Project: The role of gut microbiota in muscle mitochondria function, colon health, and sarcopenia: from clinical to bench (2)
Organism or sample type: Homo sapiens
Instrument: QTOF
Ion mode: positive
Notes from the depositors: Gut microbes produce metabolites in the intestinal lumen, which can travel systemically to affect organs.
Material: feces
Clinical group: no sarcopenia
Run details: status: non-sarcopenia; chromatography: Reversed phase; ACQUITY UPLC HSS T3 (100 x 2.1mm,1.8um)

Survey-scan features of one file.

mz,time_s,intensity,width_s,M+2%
293.2,125,2.7e3,4,-
295.2,126,1.1e4,3,-
325.2,127,2.2e3,3,-
341.2,128,3.5e3,3,-
922.0,130,1.6e5,14,-
203.2,130,1.2e5,4,-
231.2,130,1.6e4,3,-
84.1,130,7.5e3,4,-
86.1,131,1.9e3,8,-
197.1,132,1.2e4,1,-
196.1,133,3.0e5,3,-
95.1,133,1.6e4,3,4
112.1,133,1.3e4,3,-
188.1,135,3.3e3,3,-
229.2,136,5.8e3,10,-
162.1,136,4.8e3,3,-
208.1,136,2.9e3,3,-
187.1,137,2.2e3,3,-
336.2,137,1.9e3,3,-
275.1,138,3.3e3,3,-
210.1,141,6.2e3,3,-
192.1,141,5.8e3,3,-
193.1,142,3.0e3,3,-
99.0,143,4.1e4,6,-
188.1,143,7.8e3,3,-
205.1,143,4.9e3,3,-
231.2,143,3.4e3,2,-
261.1,143,3.5e4,2,2
239.1,143,2.2e4,2,1
277.1,143,2.7e3,2,-
146.1,143,1.9e3,5,-
86.1,144,1.9e3,7,-
200.0,144,2.1e3,3,-
322.2,145,1.9e3,3,-
159.0,145,2.2e3,6,-
154.0,146,7.5e3,3,26
230.1,146,1.9e3,3,-
922.0,146,1.5e5,6,-
200.0,147,1.0e4,2,28
293.2,147,2.0e3,3,-
